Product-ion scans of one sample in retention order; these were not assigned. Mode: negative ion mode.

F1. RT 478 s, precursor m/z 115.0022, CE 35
{68.994, 9}; {71.012, 100}; {71.049, 13}; {115.002, 8}

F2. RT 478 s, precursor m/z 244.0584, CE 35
{60.992, 58}; {78.958, 100}; {95.960, 29}; {96.968, 67}; {122.984, 25}
{152.011, 18}

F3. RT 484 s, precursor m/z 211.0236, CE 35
{78.958, 100}; {96.968, 42}; {140.010, 38}; {152.995, 8}; {169.039, 9}
{195.005, 5}

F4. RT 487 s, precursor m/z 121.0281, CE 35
{93.033, 9}; {94.028, 2}; {97.957, 1}; {121.028, 100}

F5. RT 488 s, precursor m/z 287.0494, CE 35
{79.956, 5}; {80.964, 5}; {88.039, 21}; {104.034, 8}; {115.002, 11}
{124.006, 12}; {132.029, 100}; {166.017, 62}; {167.020, 31}

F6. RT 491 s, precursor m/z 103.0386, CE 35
{57.033, 40}; {59.012, 100}; {59.024, 13}; {59.049, 7}; {60.008, 41}
{72.008, 27}; {74.023, 26}; {89.959, 5}; {103.039, 21}

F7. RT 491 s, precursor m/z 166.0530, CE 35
{68.994, 16}; {79.956, 39}; {80.964, 3}; {122.023, 22}; {124.006, 18}
{166.053, 100}

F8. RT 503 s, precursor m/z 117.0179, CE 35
{73.028, 100}; {99.007, 4}; {117.018, 14}

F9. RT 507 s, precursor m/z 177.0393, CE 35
{59.012, 16}; {71.012, 34}; {87.007, 18}; {92.049, 32}; {96.968, 24}
{108.933, 27}; {135.045, 20}; {136.014, 18}; {136.039, 100}; {161.044, 26}

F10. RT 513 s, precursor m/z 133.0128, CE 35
{75.007, 100}; {89.023, 48}; {89.042, 7}; {133.013, 27}

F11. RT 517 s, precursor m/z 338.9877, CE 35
{78.958, 15}; {87.007, 6}; {96.968, 100}; {168.990, 5}

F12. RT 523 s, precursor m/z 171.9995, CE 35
{65.896, 24}; {78.958, 36}; {85.028, 41}; {87.007, 25}; {99.008, 33}
{111.008, 95}; {111.080, 100}; {129.055, 42}; {154.946, 60}; {154.959, 47}

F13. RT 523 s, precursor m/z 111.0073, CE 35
{68.994, 100}; {69.033, 35}; {85.028, 4}

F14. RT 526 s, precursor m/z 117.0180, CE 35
{73.028, 100}; {99.007, 9}; {117.018, 24}

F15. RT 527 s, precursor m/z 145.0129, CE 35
{56.994, 4}; {57.033, 10}; {73.028, 15}; {101.023, 100}; {101.059, 4}
{102.026, 13}; {145.013, 11}

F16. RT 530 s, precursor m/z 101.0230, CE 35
{56.994, 100}; {57.033, 7}; {60.992, 53}; {73.028, 9}; {80.962, 5}
{82.966, 5}; {99.041, 7}; {101.023, 19}

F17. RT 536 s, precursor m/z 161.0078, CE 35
{72.992, 100}; {87.007, 5}; {117.018, 10}; {161.008, 43}

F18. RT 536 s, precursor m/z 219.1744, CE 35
{78.958, 3}; {96.968, 1}; {200.902, 1}; {219.175, 100}

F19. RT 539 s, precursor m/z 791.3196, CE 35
{96.968, 12}; {176.935, 15}; {194.945, 100}; {292.923, 28}

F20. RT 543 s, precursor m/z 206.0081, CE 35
{75.007, 12}; {80.964, 8}; {91.018, 8}; {118.029, 100}; {119.024, 46}
{119.032, 7}; {135.028, 28}; {162.018, 24}; {163.014, 13}; {206.008, 7}

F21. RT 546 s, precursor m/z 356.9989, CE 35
{78.958, 21}; {96.968, 100}; {138.978, 6}; {259.021, 13}

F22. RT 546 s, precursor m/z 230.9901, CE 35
{71.012, 6}; {115.002, 37}; {133.013, 100}

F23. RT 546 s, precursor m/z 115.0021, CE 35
{68.994, 8}; {71.012, 100}; {71.049, 8}; {72.016, 4}; {115.002, 9}

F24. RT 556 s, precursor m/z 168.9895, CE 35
{78.958, 100}; {96.968, 33}

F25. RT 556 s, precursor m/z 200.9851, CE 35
{79.956, 6}; {93.033, 12}; {156.995, 100}; {200.985, 38}

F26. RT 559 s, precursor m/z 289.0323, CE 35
{78.958, 26}; {87.007, 5}; {96.968, 100}; {101.023, 5}; {190.951, 5}

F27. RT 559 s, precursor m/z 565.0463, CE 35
{78.958, 100}; {96.968, 52}; {111.019, 10}; {158.924, 16}; {211.000, 15}
{241.012, 16}; {272.958, 16}; {280.021, 10}; {323.028, 49}; {384.985, 9}

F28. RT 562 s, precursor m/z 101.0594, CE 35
{57.033, 38}; {59.012, 100}; {60.008, 22}; {73.028, 4}

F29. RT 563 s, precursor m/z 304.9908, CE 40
{75.008, 34}; {87.008, 59}; {128.034, 32}; {129.018, 26}; {135.029, 100}
{136.033, 15}; {137.033, 65}; {143.045, 42}; {145.097, 29}; {147.029, 18}

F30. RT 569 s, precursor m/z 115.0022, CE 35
{68.995, 9}; {71.012, 100}; {71.049, 11}; {98.023, 5}; {115.002, 12}

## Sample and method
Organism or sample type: Mus musculus
Mass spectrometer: Thermo Q Exactive Orbitrap
Genotype: Akita diabetic dam
Time: embryonic day 10
Material: fetal heart
Treatment: 13C-glucose infusion of dam for 3 hours
Health: diabetic pregnancy (hyperglycemic)
Sample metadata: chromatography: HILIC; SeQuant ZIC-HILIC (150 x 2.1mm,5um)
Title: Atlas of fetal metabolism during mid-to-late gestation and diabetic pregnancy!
